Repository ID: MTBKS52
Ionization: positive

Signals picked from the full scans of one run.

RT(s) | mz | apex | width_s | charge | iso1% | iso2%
496 | 258.896 | 1.4e1 | 3 | - | - | -
497 | 149.952 | 1.0e1 | 4 | - | - | -
497 | 159.968 | 1.1e1 | 3 | - | - | -
498 | 111.984 | 2.4e1 | 6 | - | - | -
498 | 114.977 | 8.2e0 | 3 | - | - | -
499 | 113.018 | 1.2e1 | 19 | - | - | -
500 | 155.119 | 6.1e0 | 3 | - | - | -
501 | 112.017 | 5.0e1 | 35 | - | - | -
501 | 111.521 | 1.6e1 | 3 | - | - | -
501 | 258.895 | 1.3e1 | 7 | - | - | -
501 | 366.168 | 7.1e0 | 3 | - | - | -
502 | 143.957 | 1.4e1 | 5 | - | - | -
503 | 130.012 | 1.1e1 | 8 | - | - | -
504 | 182.985 | 2.2e1 | 4 | - | - | -
504 | 171.994 | 2.1e1 | 2 | - | - | -
504 | 181.117 | 7.1e0 | 4 | - | - | -
505 | 110.017 | 3.6e1 | 4 | - | - | -
506 | 145.928 | 1.3e1 | 6 | - | - | -
506 | 114.972 | 1.2e1 | 5 | - | - | -
506 | 245.863 | 8.1e0 | 4 | - | - | -
508 | 241.890 | 1.8e1 | 5 | - | - | -
508 | 265.108 | 1.1e1 | 5 | - | - | -
509 | 158.005 | 1.9e1 | 6 | - | - | -
510 | 184.983 | 2.4e1 | 6 | - | - | -
511 | 154.996 | 2.8e1 | 9 | - | - | -
511 | 115.971 | 1.7e1 | 4 | - | - | -
512 | 111.985 | 2.5e1 | 29 | - | - | -
512 | 147.973 | 7.2e0 | 3 | - | - | -
512 | 140.957 | 6.1e0 | 5 | - | - | -
512 | 112.020 | 4.9e1 | 4 | - | - | -
512 | 143.967 | 1.3e1 | 4 | - | - | -
512 | 102.090 | 7.1e0 | 6 | - | - | -
513 | 201.013 | 1.2e1 | 7 | - | - | -
513 | 139.990 | 1.8e1 | 15 | - | - | -
515 | 185.981 | 7.1e0 | 5 | - | - | -
515 | 109.520 | 7.1e0 | 5 | - | - | -
515 | 259.893 | 9.1e0 | 4 | - | - | -
517 | 139.994 | 2.1e1 | 4 | - | - | -
517 | 159.967 | 2.0e1 | 6 | - | - | -
517 | 110.519 | 8.9e0 | 4 | - | - | -
517 | 282.908 | 7.1e0 | 2 | - | - | -
518 | 111.520 | 1.6e1 | 15 | - | - | -
518 | 140.999 | 1.1e1 | 5 | - | - | -
519 | 201.010 | 8.1e0 | 3 | - | - | -
521 | 114.971 | 1.1e1 | 7 | - | - | -
521 | 114.967 | 9.1e0 | 6 | - | - | -
522 | 156.971 | 1.5e1 | 5 | - | - | -
522 | 165.991 | 9.1e0 | 3 | - | - | -
523 | 111.523 | 2.2e1 | 10 | - | - | -
523 | 241.889 | 2.1e1 | 5 | - | - | -
523 | 127.961 | 6.1e0 | 4 | - | - | -
524 | 100.511 | 2.4e1 | 24 | - | - | -
524 | 102.036 | 8.1e0 | 4 | - | - | -
524 | 113.017 | 1.0e1 | 4 | - | - | -
524 | 125.973 | 6.1e0 | 5 | - | - | -
526 | 114.979 | 1.0e1 | 3 | - | - | -
526 | 169.983 | 1.9e1 | 7 | - | - | -
526 | 172.000 | 1.0e1 | 4 | - | - | -
527 | 115.966 | 2.2e1 | 17 | - | - | -
527 | 112.519 | 1.5e1 | 4 | - | - | -
527 | 117.963 | 9.1e0 | 4 | - | - | -
528 | 110.020 | 3.3e1 | 72 | - | - | -
528 | 145.931 | 1.3e1 | 5 | - | - | -
528 | 156.962 | 8.9e0 | 4 | - | - | -
530 | 182.988 | 1.7e1 | 3 | - | - | -
530 | 275.204 | 1.2e1 | 6 | - | - | -
532 | 117.935 | 8.1e0 | 7 | - | - | -
533 | 243.887 | 6.1e0 | 4 | - | - | -
533 | 111.985 | 2.4e1 | 8 | - | - | -
534 | 139.994 | 2.4e1 | 7 | - | - | -
534 | 130.011 | 1.0e1 | 3 | - | - | -
534 | 169.982 | 1.6e1 | 3 | - | - | -
534 | 113.014 | 8.1e0 | 4 | - | - | -
536 | 143.962 | 2.4e1 | 8 | - | - | -
536 | 100.509 | 2.0e1 | 13 | - | - | -
536 | 171.989 | 1.5e1 | 8 | - | - | -
536 | 149.952 | 1.0e1 | 5 | - | - | -
537 | 114.979 | 9.1e0 | 6 | - | - | -
537 | 102.028 | 6.1e0 | 8 | - | - | -
538 | 139.989 | 2.4e1 | 7 | - | - | -
538 | 159.964 | 1.4e1 | 4 | - | - | -
539 | 169.979 | 2.0e1 | 3 | - | - | -
539 | 139.998 | 1.8e1 | 4 | - | - | -
540 | 241.889 | 1.8e1 | 5 | - | - | -
540 | 140.963 | 9.2e0 | 4 | - | - | -
540 | 488.268 | 2.9e1 | 4 | - | - | -
540 | 184.988 | 1.5e1 | 4 | - | - | -
540 | 102.092 | 1.5e1 | 4 | - | - | -
540 | 101.071 | 8.1e0 | 3 | - | - | -
540 | 193.089 | 7.1e0 | 5 | - | - | -
541 | 369.175 | 2.8e1 | 6 | - | - | -
541 | 323.051 | 1.4e1 | 5 | - | - | -
541 | 101.074 | 1.0e1 | 3 | - | - | -
541 | 790.386 | 4.7e1 | 6 | 1 | 52 | -
541 | 222.058 | 1.2e1 | 7 | - | - | -
541 | 265.111 | 6.1e0 | 5 | - | - | -
542 | 487.107 | 2.8e1 | 11 | - | - | -
542 | 112.520 | 1.1e1 | 4 | - | - | -
542 | 119.053 | 1.0e1 | 2 | - | - | -
542 | 165.989 | 1.3e1 | 5 | - | - | -
